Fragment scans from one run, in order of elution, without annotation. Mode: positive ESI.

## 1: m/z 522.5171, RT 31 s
84.0687 / 15, 102.0381 / 22, 118.0659 / 17, 120.0250 / 66, 120.0633 / 18, 126.0367 / 22, 129.0816 / 16, 130.0286 / 20, 138.0340 / 19, 140.0489 / 15, 147.0589 / 21, 148.0380 / 41, 168.0414 / 27, 181.0696 / 100, 182.0708 / 14, 209.0602 / 78, 210.0593 / 14, 214.0364 / 12, 245.0742 / 13, 318.0706 / 19, 338.0822 / 15, 388.0778 / 14

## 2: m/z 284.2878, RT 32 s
118.0683 / 20, 120.0627 / 27, 124.0550 / 16, 129.0795 / 12, 134.0391 / 60, 135.0093 / 31, 136.0424 / 17, 137.0436 / 13, 137.0886 / 29, 150.0533 / 90, 151.0564 / 24, 152.0358 / 100, 153.0186 / 25, 166.0622 / 21, 177.0784 / 25, 180.0744 / 30, 181.0710 / 13, 192.0708 / 13, 209.0638 / 13, 211.1110 / 14, 219.1105 / 14, 225.0667 / 13

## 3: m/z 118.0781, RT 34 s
46.9108 / 8, 67.8994 / 7, 77.0349 / 15, 91.0467 / 28, 93.0655 / 10, 96.0169 / 8, 101.8933 / 8, 102.0406 / 7, 103.0468 / 85, 104.0558 / 8, 113.9404 / 5, 118.0765 / 100

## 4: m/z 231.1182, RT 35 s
81.8680 / 3, 84.0745 / 100, 85.0769 / 7, 86.0093 / 2, 86.0894 / 17, 91.0457 / 3, 110.0657 / 3, 110.0894 / 5, 111.0477 / 3, 112.0668 / 15, 115.0778 / 6, 118.0779 / 12, 126.0819 / 53, 127.0828 / 5, 128.0664 / 3, 129.0925 / 15, 130.0765 / 31, 147.1021 / 6, 154.0981 / 3, 160.9989 / 3, 185.1537 / 3, 189.1105 / 4

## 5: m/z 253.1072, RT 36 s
110.0664 / 53, 118.0845 / 33, 122.0900 / 14, 124.0720 / 14, 125.0668 / 30, 136.0573 / 38, 137.1028 / 32, 138.0515 / 15, 138.1063 / 13, 147.0827 / 13, 148.0981 / 17, 161.1011 / 26, 167.1128 / 30, 168.1170 / 13, 177.0495 / 13, 178.1269 / 19, 194.1214 / 19, 195.1046 / 100, 207.1066 / 20, 209.1098 / 13, 237.1138 / 15, 251.1339 / 16

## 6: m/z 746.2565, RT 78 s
126.0534 / 19, 147.0592 / 30, 149.0737 / 26, 181.0445 / 19, 250.0681 / 41, 261.1234 / 12, 277.1205 / 12, 278.0620 / 20, 293.0994 / 20, 304.0773 / 41, 321.1037 / 40, 334.1069 / 19, 404.1404 / 35, 411.1368 / 23, 451.1689 / 31, 464.1575 / 14, 482.1738 / 100, 483.1761 / 22, 484.1696 / 24, 594.2239 / 32, 612.2328 / 17, 616.1939 / 45

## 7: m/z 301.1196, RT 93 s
84.0788 / 7, 98.0570 / 7, 98.9858 / 7, 121.0636 / 6, 125.0680 / 6, 129.1019 / 31, 130.0662 / 34, 136.0755 / 17, 154.0823 / 8, 171.0555 / 7, 185.0591 / 8, 197.1277 / 8, 198.0785 / 6, 211.0622 / 7, 224.0055 / 6, 231.0688 / 7, 271.1006 / 7, 272.0958 / 9, 283.1115 / 20, 285.0860 / 11, 299.1987 / 7, 301.1203 / 100

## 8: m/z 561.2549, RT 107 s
132.1013 / 6, 169.0665 / 8, 185.0587 / 5, 203.0711 / 6, 205.0854 / 7, 213.0550 / 39, 221.0802 / 5, 231.0652 / 63, 232.0687 / 5, 240.0714 / 22, 249.0761 / 100, 250.0786 / 9, 267.0883 / 14, 309.1116 / 10, 316.1539 / 5, 344.1502 / 30, 362.1590 / 44, 363.1623 / 6, 387.1547 / 54, 388.1482 / 14, 405.1664 / 42, 406.1668 / 6

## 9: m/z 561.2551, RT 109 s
167.0490 / 4, 185.0586 / 8, 203.0695 / 8, 205.0866 / 5, 213.0550 / 44, 231.0655 / 75, 232.0672 / 10, 240.0711 / 12, 249.0762 / 100, 250.0788 / 13, 267.0878 / 12, 309.1061 / 15, 316.1531 / 6, 344.1487 / 36, 345.1512 / 5, 362.1591 / 36, 363.1659 / 8, 370.1296 / 4, 387.1541 / 56, 388.1470 / 14, 405.1653 / 43, 406.1660 / 8

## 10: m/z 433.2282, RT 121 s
86.0966 / 11, 104.0531 / 3, 124.0759 / 3, 129.0997 / 4, 136.0751 / 4, 155.1149 / 6, 156.1001 / 3, 178.0731 / 3, 183.1144 / 4, 184.1010 / 4, 185.1282 / 3, 187.1077 / 9, 189.0884 / 3, 201.1236 / 100, 202.1275 / 10, 203.1292 / 3, 205.1190 / 13, 207.0593 / 3, 229.1170 / 21, 229.1617 / 3, 255.0988 / 3, 318.1493 / 3

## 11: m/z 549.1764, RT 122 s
84.0790 / 30, 96.0421 / 24, 98.0597 / 23, 102.0548 / 29, 108.0422 / 24, 126.0541 / 51, 129.1010 / 36, 136.0735 / 26, 138.0542 / 100, 140.0725 / 30, 148.0602 / 25, 168.0667 / 41, 187.0714 / 60, 201.1232 / 26, 226.1196 / 25, 240.1336 / 24, 284.0455 / 46, 300.1613 / 24, 301.1560 / 26, 318.1227 / 23, 374.0717 / 46, 547.2590 / 32

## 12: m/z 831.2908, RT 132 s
120.0441 / 20, 121.0476 / 4, 126.0587 / 4, 161.0480 / 5, 178.0725 / 100, 179.0748 / 9, 229.1524 / 3, 241.0821 / 7, 259.0916 / 5, 295.0958 / 5, 297.1072 / 39, 298.1111 / 5, 299.1205 / 4, 325.0988 / 4, 343.1167 / 8, 388.1331 / 6, 472.1582 / 8, 517.1778 / 13, 636.2099 / 3, 654.2239 / 22, 655.2265 / 9, 831.2851 / 4

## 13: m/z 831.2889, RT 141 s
120.0437 / 17, 161.0455 / 4, 168.0657 / 3, 178.0727 / 100, 179.0746 / 11, 213.0887 / 3, 241.0835 / 7, 259.0926 / 4, 277.1037 / 3, 295.0932 / 53, 296.0956 / 11, 297.1095 / 30, 298.1111 / 5, 343.1143 / 11, 388.1346 / 5, 472.1549 / 7, 517.1746 / 15, 518.1790 / 4, 636.2127 / 4, 654.2269 / 17, 655.2277 / 7, 831.2845 / 5

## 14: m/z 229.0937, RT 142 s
68.9034 / 4, 95.0501 / 5, 98.0578 / 5, 103.0515 / 10, 110.0663 / 7, 112.0222 / 5, 124.0709 / 4, 125.0675 / 55, 126.0681 / 7, 130.0593 / 9, 138.0929 / 5, 143.0673 / 6, 153.0969 / 16, 156.0828 / 6, 158.0917 / 24, 167.0596 / 6, 180.8709 / 4, 181.0917 / 100, 182.0941 / 14, 183.1056 / 5, 196.0715 / 5, 217.0665 / 7

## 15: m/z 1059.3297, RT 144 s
98.0543 / 5, 108.0375 / 3, 126.0476 / 13, 127.0518 / 3, 138.0453 / 11, 150.0448 / 4, 168.0550 / 25, 178.0605 / 2, 186.0648 / 4, 204.0756 / 5, 210.0632 / 10, 228.0723 / 25, 229.0766 / 3, 276.0892 / 2, 318.0979 / 100, 319.1011 / 18, 320.1005 / 4, 336.1055 / 9, 521.1620 / 24, 522.1664 / 6, 523.1669 / 2, 838.2504 / 6

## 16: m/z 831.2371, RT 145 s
120.0364 / 24, 168.0545 / 3, 178.0616 / 100, 179.0631 / 12, 241.0681 / 4, 259.0765 / 3, 295.0749 / 45, 296.0791 / 6, 297.0901 / 31, 298.0927 / 6, 343.0932 / 7, 388.1110 / 4, 406.1187 / 3, 472.1246 / 9, 517.1432 / 11, 518.1459 / 4, 636.1689 / 3, 637.1730 / 3, 654.1818 / 17, 655.1854 / 4, 829.2106 / 4, 831.2368 / 4

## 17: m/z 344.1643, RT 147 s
84.0376 / 25, 84.0740 / 21, 86.0923 / 21, 95.0532 / 21, 102.0493 / 24, 110.0637 / 19, 116.0618 / 100, 120.0732 / 50, 129.0932 / 54, 133.0654 / 19, 137.0994 / 19, 156.0676 / 18, 156.0912 / 18, 171.0716 / 17, 184.0964 / 27, 201.1093 / 61, 202.1129 / 19, 240.0933 / 18, 254.1365 / 23, 255.1203 / 21, 259.0964 / 18, 266.1091 / 19

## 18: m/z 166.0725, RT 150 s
77.0328 / 6, 84.9509 / 15, 91.0459 / 11, 93.0603 / 23, 94.0546 / 7, 95.0404 / 7, 102.0377 / 10, 103.0047 / 7, 103.0451 / 71, 104.0504 / 29, 105.0534 / 8, 107.0408 / 11, 109.0257 / 6, 117.0566 / 8, 118.0192 / 7, 119.0555 / 6, 120.0700 / 100, 121.0703 / 12, 133.0668 / 10, 135.0772 / 6, 142.9766 / 8, 145.0623 / 6

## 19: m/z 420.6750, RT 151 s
84.0365 / 15, 84.0733 / 23, 102.0452 / 14, 110.0623 / 10, 120.0704 / 27, 121.0723 / 8, 127.0755 / 12, 129.0909 / 100, 130.0407 / 9, 136.0652 / 11, 141.0540 / 13, 155.0675 / 8, 159.0642 / 9, 172.0540 / 8, 176.0230 / 29, 181.0446 / 13, 186.1092 / 8, 216.1168 / 8, 217.0636 / 18, 245.0536 / 11, 249.1021 / 8, 292.1091 / 11

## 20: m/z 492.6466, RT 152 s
84.0374 / 5, 102.0463 / 5, 120.0343 / 8, 120.0708 / 4, 127.0753 / 5, 130.0394 / 14, 134.0493 / 8, 148.0477 / 13, 150.0509 / 4, 152.0579 / 20, 166.0587 / 20, 168.0515 / 16, 171.0610 / 5, 180.0734 / 7, 196.0448 / 6, 214.0536 / 12, 241.0625 / 5, 259.0715 / 6, 277.0797 / 8, 299.1000 / 100, 300.1029 / 18, 317.1085 / 13

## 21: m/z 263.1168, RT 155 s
85.0978 / 7, 91.0455 / 7, 98.0933 / 7, 103.0454 / 28, 106.0603 / 6, 110.0613 / 10, 120.0704 / 100, 121.0748 / 20, 129.0920 / 12, 141.0139 / 8, 146.0455 / 8, 150.0474 / 10, 152.9418 / 7, 157.0703 / 7, 167.1078 / 7, 171.1099 / 7, 180.0544 / 10, 188.0909 / 6, 191.0330 / 9, 216.0811 / 6, 240.0443 / 7, 263.1154 / 10

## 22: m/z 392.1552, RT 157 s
84.0382 / 9, 84.0752 / 9, 102.0482 / 10, 110.0620 / 11, 115.0783 / 13, 120.0730 / 49, 127.0776 / 15, 129.0938 / 18, 130.0401 / 8, 136.0665 / 17, 143.1089 / 9, 155.0707 / 14, 166.0750 / 26, 181.0846 / 100, 183.1355 / 10, 195.0415 / 10, 199.0949 / 10, 209.0785 / 35, 227.0730 / 10, 245.1026 / 8, 263.1215 / 32, 264.1232 / 10

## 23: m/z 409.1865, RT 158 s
84.0698 / 48, 110.0567 / 26, 129.0867 / 100, 130.1421 / 21, 136.0607 / 28, 138.0734 / 15, 168.0445 / 19, 177.0013 / 20, 185.0749 / 17, 197.1063 / 28, 201.1008 / 21, 203.0778 / 73, 215.1133 / 68, 223.0031 / 17, 228.1456 / 27, 231.0700 / 83, 232.0749 / 19, 259.0957 / 20, 276.1219 / 62, 308.0914 / 15, 344.1373 / 24, 375.1813 / 18

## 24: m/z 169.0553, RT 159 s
50.0641 / 3, 77.0326 / 3, 84.9485 / 2, 89.0249 / 3, 91.0450 / 4, 96.9258 / 2, 107.0485 / 2, 115.0398 / 34, 116.0390 / 6, 122.0664 / 2, 134.0658 / 3, 134.9257 / 3, 140.0362 / 3, 141.0414 / 7, 142.0475 / 14, 143.0455 / 3, 148.0400 / 3, 150.0908 / 2, 152.9438 / 3, 160.0580 / 3, 167.0074 / 3, 169.0554 / 100

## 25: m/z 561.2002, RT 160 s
86.0806 / 25, 110.0494 / 28, 120.0562 / 44, 127.0620 / 45, 129.0774 / 72, 140.0017 / 23, 155.0527 / 51, 157.1028 / 42, 171.0432 / 35, 173.0209 / 22, 182.0422 / 22, 187.0686 / 23, 189.0487 / 30, 217.0759 / 76, 226.0751 / 24, 226.1108 / 32, 238.0725 / 21, 279.0378 / 26, 281.0937 / 36, 282.0899 / 21, 287.0434 / 58, 301.0141 / 100

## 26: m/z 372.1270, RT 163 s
84.0341 / 34, 84.0690 / 32, 86.0856 / 58, 102.0385 / 52, 110.0556 / 46, 116.0543 / 44, 120.0650 / 45, 129.0478 / 31, 129.0849 / 69, 132.0844 / 48, 141.0464 / 32, 167.0607 / 100, 195.0491 / 56, 197.1023 / 87, 198.1084 / 40, 209.1025 / 25, 211.0916 / 26, 213.0611 / 68, 241.0488 / 34, 242.0800 / 25, 243.0989 / 59, 250.0800 / 26

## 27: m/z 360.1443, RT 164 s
84.0696 / 3, 86.0853 / 5, 98.0460 / 6, 103.0404 / 3, 110.0566 / 5, 116.0553 / 14, 120.0647 / 23, 126.0360 / 5, 129.0852 / 3, 155.0975 / 3, 166.0638 / 5, 167.0963 / 3, 183.0921 / 3, 201.0988 / 6, 213.0940 / 3, 217.1048 / 22, 218.1067 / 6, 245.0986 / 3, 247.0939 / 5, 263.1044 / 100, 264.1063 / 9, 360.1428 / 16

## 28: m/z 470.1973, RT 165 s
86.0846 / 20, 110.0557 / 33, 116.0546 / 18, 120.0635 / 23, 127.0712 / 28, 129.0854 / 100, 130.0340 / 48, 136.0576 / 46, 137.0606 / 20, 147.0399 / 29, 147.0574 / 50, 171.0531 / 31, 183.0896 / 24, 189.0630 / 42, 192.0074 / 73, 201.0950 / 21, 211.1183 / 20, 222.0951 / 24, 240.1016 / 56, 263.1056 / 20, 339.1557 / 24, 340.0532 / 26

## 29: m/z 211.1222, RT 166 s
86.0870 / 12, 98.0488 / 25, 99.0533 / 4, 110.0470 / 7, 112.0140 / 3, 114.0790 / 11, 125.0576 / 3, 126.0302 / 3, 126.0651 / 4, 127.0722 / 4, 137.0564 / 7, 138.1133 / 33, 139.1152 / 6, 153.0500 / 19, 154.0574 / 100, 155.0616 / 10, 155.1366 / 9, 166.1042 / 3, 183.1298 / 19, 185.0522 / 4, 194.0954 / 5, 211.1219 / 24

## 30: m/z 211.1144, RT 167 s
82.0526 / 3, 86.0839 / 16, 98.0456 / 42, 99.0494 / 5, 109.0680 / 3, 110.0435 / 4, 112.0100 / 4, 113.0555 / 3, 114.0740 / 11, 126.0604 / 6, 127.0686 / 5, 137.0517 / 7, 138.1074 / 37, 139.1110 / 5, 153.0446 / 18, 154.0516 / 100, 155.0561 / 12, 155.1309 / 12, 183.1224 / 24, 194.0909 / 3, 209.1003 / 3, 211.1124 / 24

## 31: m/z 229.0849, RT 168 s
82.9682 / 9, 84.0681 / 11, 86.0830 / 14, 98.0079 / 34, 115.0338 / 9, 115.0498 / 9, 118.0466 / 13, 138.0786 / 9, 143.0370 / 9, 153.0334 / 14, 154.0435 / 45, 155.0470 / 50, 169.0558 / 9, 171.0332 / 10, 172.0600 / 16, 181.0513 / 100, 182.0537 / 21, 189.0135 / 11, 199.0571 / 54, 200.0606 / 30, 211.0490 / 9, 216.0428 / 12

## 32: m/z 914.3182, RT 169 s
84.0687 / 4, 129.0842 / 9, 217.0878 / 10, 327.1218 / 4, 330.1543 / 4, 337.1037 / 5, 355.1144 / 11, 394.1179 / 5, 438.1380 / 10, 456.1464 / 10, 468.1786 / 7, 567.1634 / 7, 585.1700 / 28, 586.1696 / 10, 670.2455 / 22, 671.2507 / 8, 680.2309 / 9, 681.2327 / 4, 698.2396 / 70, 699.2424 / 29, 700.2431 / 7, 914.3192 / 100

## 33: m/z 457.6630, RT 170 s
84.0690 / 25, 86.0841 / 41, 110.0557 / 25, 115.0700 / 27, 120.0660 / 27, 127.0710 / 25, 129.0847 / 100, 143.0990 / 21, 155.0603 / 28, 155.0980 / 21, 171.0531 / 22, 182.0230 / 29, 183.1248 / 19, 195.0854 / 26, 207.9998 / 33, 217.0901 / 90, 283.0805 / 19, 319.0938 / 22, 337.1069 / 22, 420.1280 / 49, 438.1366 / 21, 456.1440 / 32

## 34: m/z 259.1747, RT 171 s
84.0711 / 100, 85.0964 / 13, 91.0447 / 17, 95.0756 / 43, 108.0417 / 15, 112.0604 / 15, 129.0899 / 38, 130.0525 / 16, 130.0740 / 63, 137.0608 / 15, 139.9893 / 19, 147.0946 / 18, 148.0951 / 17, 161.0237 / 13, 165.0281 / 14, 170.0446 / 15, 209.0728 / 20, 216.0863 / 16, 229.0234 / 17, 229.0581 / 20, 257.0876 / 31, 259.1711 / 15

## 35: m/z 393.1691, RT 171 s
84.0718 / 8, 86.0865 / 20, 102.0472 / 7, 110.0594 / 14, 116.0569 / 6, 119.0356 / 6, 120.0684 / 13, 129.0884 / 29, 130.0760 / 8, 136.0606 / 10, 145.0437 / 8, 156.0578 / 7, 182.0637 / 7, 183.1305 / 100, 184.1334 / 16, 211.1215 / 14, 217.1132 / 7, 226.1315 / 7, 237.1141 / 10, 295.1339 / 7, 391.1536 / 7, 393.1696 / 89

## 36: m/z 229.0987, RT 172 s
48.9289 / 11, 79.0444 / 14, 86.0882 / 49, 93.0451 / 13, 95.9786 / 11, 98.0144 / 100, 100.0204 / 10, 103.0428 / 18, 105.0615 / 38, 109.0657 / 17, 110.0666 / 12, 125.0285 / 14, 126.0084 / 11, 131.0746 / 17, 132.0910 / 15, 145.9726 / 11, 176.0441 / 15, 183.0491 / 13, 183.1002 / 11, 184.0663 / 15, 189.0793 / 12, 205.0006 / 11

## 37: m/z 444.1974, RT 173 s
86.0883 / 33, 110.0617 / 21, 116.0235 / 18, 116.0611 / 21, 120.0695 / 36, 129.0907 / 52, 132.0532 / 23, 133.0492 / 26, 153.0910 / 30, 155.0683 / 19, 183.1310 / 21, 201.0915 / 43, 211.1269 / 18, 213.1044 / 43, 214.1057 / 26, 229.0824 / 35, 231.1510 / 65, 233.1061 / 100, 234.1089 / 22, 240.1129 / 23, 251.1136 / 26, 258.1241 / 22

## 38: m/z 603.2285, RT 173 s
84.0726 / 45, 86.0526 / 57, 86.0891 / 42, 115.0764 / 39, 120.0709 / 58, 127.0751 / 72, 129.0909 / 100, 130.0391 / 55, 143.1044 / 56, 147.0641 / 58, 155.0680 / 40, 169.1196 / 43, 171.0618 / 93, 173.0469 / 39, 183.1339 / 61, 211.1246 / 62, 226.0996 / 61, 228.1149 / 53, 229.1004 / 40, 233.1082 / 39, 244.1071 / 45, 357.1825 / 48

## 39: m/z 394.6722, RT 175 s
84.0356 / 27, 86.0873 / 22, 102.0439 / 33, 112.0755 / 26, 130.0376 / 13, 132.0889 / 23, 140.0684 / 24, 157.0932 / 17, 197.1086 / 34, 199.0881 / 31, 211.1238 / 13, 215.1187 / 14, 226.0952 / 12, 227.0816 / 15, 241.1063 / 100, 242.1105 / 13, 243.1108 / 17, 258.1309 / 37, 269.0990 / 24, 286.1233 / 53, 287.1243 / 16, 371.2036 / 39

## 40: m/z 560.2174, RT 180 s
86.0877 / 8, 120.0684 / 25, 127.0746 / 12, 129.0520 / 8, 129.0892 / 20, 141.0885 / 31, 142.0905 / 7, 155.0661 / 14, 169.0815 / 45, 171.0606 / 8, 183.1320 / 10, 201.1058 / 6, 217.1031 / 10, 226.0970 / 8, 244.1044 / 7, 245.0899 / 100, 246.0927 / 9, 256.1389 / 8, 298.1245 / 8, 316.1355 / 11, 392.1439 / 10, 560.2192 / 10

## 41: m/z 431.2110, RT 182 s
84.0737 / 4, 86.0890 / 33, 103.0450 / 3, 110.0634 / 4, 120.0703 / 7, 129.0901 / 6, 136.0627 / 3, 141.0899 / 4, 143.1059 / 3, 155.1050 / 10, 169.0816 / 4, 171.0611 / 3, 183.0948 / 7, 184.0812 / 5, 199.1644 / 3, 201.1062 / 100, 202.1085 / 11, 203.1201 / 22, 204.1221 / 3, 229.0985 / 27, 230.1027 / 4, 283.0366 / 3

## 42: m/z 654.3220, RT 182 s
84.0735 / 13, 116.0608 / 13, 120.0696 / 15, 127.0747 / 17, 129.0902 / 76, 155.0672 / 17, 171.0618 / 14, 183.1321 / 12, 197.1469 / 12, 217.1016 / 31, 244.1066 / 12, 327.1387 / 28, 398.2037 / 42, 408.1887 / 39, 422.2016 / 24, 426.1977 / 100, 427.2000 / 19, 440.2134 / 21, 511.2775 / 33, 539.2699 / 73, 540.2709 / 28, 654.3236 / 37

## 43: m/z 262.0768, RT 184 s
96.0765 / 1, 98.0152 / 2, 103.0457 / 2, 120.0707 / 7, 121.0727 / 1, 145.0407 / 1, 155.0470 / 1, 190.0504 / 3, 191.0560 / 1, 206.0676 / 2, 216.0500 / 4, 217.0590 / 61, 218.0643 / 18, 219.0742 / 24, 220.0765 / 4, 234.0808 / 1, 235.0692 / 8, 236.0704 / 1, 244.0660 / 3, 245.0542 / 2, 250.0612 / 1, 262.0770 / 100

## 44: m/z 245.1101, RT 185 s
91.0459 / 2, 98.0512 / 7, 103.0458 / 16, 105.0607 / 5, 112.0172 / 6, 120.0717 / 70, 121.0744 / 7, 125.0621 / 4, 126.0680 / 5, 131.0376 / 4, 137.0611 / 6, 148.0641 / 5, 153.0544 / 19, 154.0621 / 100, 155.0648 / 11, 170.0825 / 3, 172.0987 / 26, 173.1026 / 3, 200.0901 / 3, 217.1163 / 8, 218.1194 / 2, 245.1099 / 12

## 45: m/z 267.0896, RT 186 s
91.0459 / 8, 98.9683 / 6, 115.0442 / 9, 117.0599 / 19, 118.0571 / 5, 120.0707 / 17, 130.0568 / 15, 138.0448 / 5, 140.1042 / 7, 141.0469 / 6, 143.0621 / 11, 144.0691 / 100, 145.0726 / 14, 148.0386 / 5, 149.0560 / 6, 156.0278 / 6, 172.0150 / 6, 196.0318 / 5, 199.0240 / 6, 199.0436 / 5, 205.0507 / 5, 210.0352 / 6

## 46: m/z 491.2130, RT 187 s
102.0470 / 7, 110.0623 / 4, 120.0713 / 13, 127.0795 / 4, 129.0545 / 3, 129.0919 / 5, 155.0711 / 3, 156.0896 / 4, 166.0743 / 8, 181.0836 / 6, 201.1093 / 23, 209.0774 / 7, 217.1163 / 8, 227.0835 / 3, 229.1020 / 7, 244.1111 / 4, 245.1102 / 28, 246.1141 / 6, 247.1124 / 2, 263.1195 / 100, 264.1228 / 15, 265.1250 / 4

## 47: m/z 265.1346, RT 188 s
77.0309 / 3, 93.0631 / 3, 102.0354 / 4, 103.0456 / 14, 104.0491 / 3, 105.0606 / 3, 107.0413 / 4, 120.0712 / 100, 121.0736 / 11, 123.0835 / 3, 128.0396 / 3, 131.0365 / 7, 139.0757 / 4, 144.0698 / 7, 146.0455 / 5, 156.0204 / 3, 166.0733 / 22, 177.0613 / 3, 182.0812 / 3, 199.0215 / 3, 201.1068 / 3, 218.0641 / 3

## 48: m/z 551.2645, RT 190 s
86.0900 / 27, 110.0633 / 25, 115.0770 / 28, 120.0715 / 48, 127.0745 / 35, 129.0919 / 100, 141.0902 / 25, 143.0715 / 31, 147.0475 / 49, 155.0709 / 49, 171.0611 / 43, 171.1352 / 66, 183.1337 / 25, 189.0691 / 36, 226.1026 / 41, 227.0839 / 31, 230.0978 / 32, 260.1772 / 30, 295.1015 / 63, 296.1327 / 44, 407.1440 / 26, 425.1574 / 27

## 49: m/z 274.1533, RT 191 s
84.0742 / 4, 86.0879 / 5, 91.0454 / 14, 93.0528 / 5, 98.0518 / 18, 107.0422 / 7, 110.0604 / 5, 115.0764 / 100, 116.0803 / 6, 118.0709 / 4, 120.0677 / 8, 132.0920 / 9, 134.0593 / 4, 143.0701 / 21, 186.0359 / 6, 191.7677 / 5, 204.1123 / 5, 211.1266 / 9, 212.1278 / 9, 231.0450 / 5, 257.0876 / 5, 257.9965 / 5

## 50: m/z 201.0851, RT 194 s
91.0463 / 8, 115.0437 / 32, 116.0424 / 5, 117.0474 / 23, 118.0516 / 6, 122.1380 / 4, 130.0541 / 49, 131.0586 / 7, 132.0699 / 100, 133.0703 / 12, 136.0133 / 5, 140.0374 / 5, 142.0542 / 45, 143.0587 / 9, 156.0676 / 4, 157.0594 / 7, 158.0690 / 10, 159.0293 / 5, 159.0783 / 43, 160.0619 / 5, 160.0807 / 7, 172.0854 / 5

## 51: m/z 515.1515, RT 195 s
86.0898 / 18, 129.0927 / 12, 130.0403 / 9, 148.0496 / 29, 157.0487 / 13, 167.0690 / 24, 175.0573 / 13, 183.1354 / 40, 184.0941 / 23, 195.0625 / 9, 203.0512 / 17, 211.1275 / 12, 212.0873 / 95, 217.0656 / 14, 235.0753 / 16, 268.1443 / 11, 269.0698 / 100, 270.0736 / 17, 274.0832 / 9, 309.1321 / 18, 413.1727 / 8, 502.2107 / 15

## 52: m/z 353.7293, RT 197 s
84.0478 / 13, 84.0842 / 8, 86.1008 / 29, 110.0750 / 8, 120.0875 / 100, 121.0908 / 11, 129.1085 / 26, 130.0566 / 12, 130.0735 / 10, 130.0948 / 12, 131.0743 / 13, 141.1104 / 13, 147.1220 / 19, 156.1109 / 25, 167.0967 / 8, 184.1088 / 8, 191.1303 / 11, 201.1348 / 96, 218.1633 / 18, 229.1305 / 19, 268.0710 / 9, 321.0946 / 12

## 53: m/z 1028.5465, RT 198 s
127.0944 / 11, 183.1626 / 10, 189.0983 / 14, 211.1590 / 14, 212.1163 / 45, 226.1308 / 10, 309.1708 / 14, 394.2667 / 13, 422.2632 / 21, 423.2647 / 10, 484.2647 / 10, 502.2795 / 100, 503.2810 / 31, 511.2661 / 10, 624.3339 / 13, 713.3851 / 75, 714.3867 / 40, 737.4296 / 23, 738.4225 / 10, 794.4471 / 10, 1026.5425 / 10, 1028.5448 / 93

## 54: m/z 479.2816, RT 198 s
84.0485 / 17, 84.0850 / 15, 110.0775 / 17, 115.0927 / 49, 120.0871 / 25, 129.1091 / 24, 169.1066 / 15, 181.1079 / 71, 183.1586 / 22, 198.1360 / 24, 199.1199 / 23, 209.1038 / 65, 211.1587 / 15, 217.1300 / 100, 218.1312 / 21, 226.1314 / 88, 227.1324 / 19, 296.1742 / 21, 305.1793 / 18, 314.1876 / 67, 315.1896 / 17, 323.1908 / 15

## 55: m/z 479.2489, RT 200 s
110.0702 / 32, 115.0850 / 62, 116.0682 / 18, 120.0793 / 54, 129.1005 / 46, 136.0732 / 19, 141.1022 / 26, 155.0810 / 20, 166.0829 / 25, 169.1304 / 19, 181.0943 / 81, 183.1464 / 28, 198.1218 / 46, 199.1045 / 21, 209.0892 / 91, 217.1138 / 100, 226.1169 / 81, 296.1560 / 48, 314.1674 / 68, 315.1711 / 21, 323.1643 / 29, 479.2434 / 22

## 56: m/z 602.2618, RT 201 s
86.0896 / 100, 115.0780 / 74, 120.0706 / 52, 129.0922 / 50, 166.0435 / 61, 171.0637 / 37, 181.0844 / 96, 183.1355 / 54, 198.1093 / 35, 201.1098 / 45, 209.0767 / 84, 211.1293 / 37, 226.1006 / 56, 229.1015 / 37, 261.1411 / 43, 296.1377 / 34, 309.1581 / 48, 319.1015 / 58, 367.2057 / 35, 369.1488 / 34, 517.2630 / 78, 560.2316 / 55

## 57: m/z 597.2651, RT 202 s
84.0754 / 11, 86.0895 / 9, 120.0724 / 100, 121.0750 / 13, 129.0935 / 40, 171.0657 / 13, 203.0527 / 16, 207.0989 / 30, 217.0766 / 9, 229.1030 / 12, 240.1197 / 27, 245.0593 / 16, 258.1257 / 11, 309.1567 / 9, 332.0900 / 15, 344.1215 / 11, 350.1112 / 12, 357.1901 / 15, 388.2275 / 11, 479.1430 / 9, 517.2655 / 11, 565.2844 / 9

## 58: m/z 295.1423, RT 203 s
91.0498 / 13, 102.0844 / 14, 118.0556 / 21, 120.0690 / 19, 124.0789 / 16, 129.0951 / 25, 136.0657 / 18, 139.0744 / 22, 140.0396 / 14, 140.0584 / 21, 144.0720 / 26, 157.0877 / 15, 175.1174 / 13, 181.0822 / 15, 182.0358 / 12, 182.0676 / 77, 183.0698 / 13, 185.1074 / 17, 216.0784 / 13, 245.0900 / 14, 248.9750 / 18, 295.1434 / 100

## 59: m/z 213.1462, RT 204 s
84.0734 / 20, 85.0341 / 27, 86.0908 / 14, 96.0758 / 9, 98.0518 / 12, 98.0900 / 16, 100.0694 / 18, 112.0687 / 10, 113.0269 / 17, 114.0828 / 30, 125.0931 / 9, 126.0842 / 13, 130.0557 / 11, 140.1340 / 100, 141.1368 / 16, 167.0739 / 10, 168.1272 / 25, 185.0943 / 9, 185.1541 / 9, 186.1911 / 9, 195.0812 / 17, 213.1462 / 24

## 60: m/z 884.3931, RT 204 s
201.0925 / 6, 212.0887 / 6, 217.1219 / 6, 229.0856 / 18, 240.1181 / 7, 288.1711 / 4, 340.1087 / 6, 342.1598 / 11, 351.1407 / 7, 369.1543 / 8, 466.2007 / 6, 516.2498 / 24, 517.2568 / 8, 521.2357 / 8, 597.2291 / 18, 598.2324 / 6, 682.3120 / 7, 683.3176 / 5, 710.3066 / 29, 711.3081 / 15, 767.3258 / 6, 884.3944 / 100

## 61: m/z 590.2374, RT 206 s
129.0918 / 2, 154.0725 / 3, 169.1213 / 4, 197.1137 / 2, 235.0521 / 3, 237.1043 / 19, 238.1072 / 2, 263.0448 / 5, 281.0508 / 2, 328.1965 / 2, 350.1798 / 36, 351.1808 / 6, 360.0922 / 4, 378.1004 / 14, 379.1021 / 3, 431.1588 / 7, 432.1610 / 2, 459.1518 / 4, 477.1607 / 56, 478.1637 / 16, 479.1628 / 3, 590.2361 / 100

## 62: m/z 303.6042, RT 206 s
102.0460 / 29, 138.0123 / 43, 139.9913 / 100, 152.0593 / 46, 158.0013 / 57, 169.1205 / 51, 172.0522 / 30, 174.0562 / 36, 176.0135 / 37, 178.0495 / 43, 223.0221 / 79, 225.0729 / 42, 241.0306 / 52, 248.0890 / 31, 251.0132 / 92, 255.0441 / 38, 261.0973 / 48, 269.0251 / 72, 271.0765 / 35, 283.0430 / 32, 287.0318 / 61, 297.0157 / 47

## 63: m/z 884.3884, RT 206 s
86.0885 / 24, 129.0899 / 24, 153.0925 / 19, 155.0716 / 20, 169.1220 / 34, 171.0636 / 25, 186.1116 / 24, 187.0604 / 17, 197.1134 / 22, 229.0819 / 24, 268.1067 / 20, 328.1981 / 32, 369.1553 / 24, 409.1805 / 18, 415.1650 / 17, 516.2501 / 48, 590.2388 / 24, 597.2224 / 17, 710.3002 / 19, 711.3083 / 25, 882.3849 / 17, 884.3910 / 100

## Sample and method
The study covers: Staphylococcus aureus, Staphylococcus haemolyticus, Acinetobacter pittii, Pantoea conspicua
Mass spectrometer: maXis
Method: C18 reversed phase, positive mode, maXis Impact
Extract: 50% methanol
Material: bacterial isolate extract
Dataset: Metabolome vs Metagenome Project
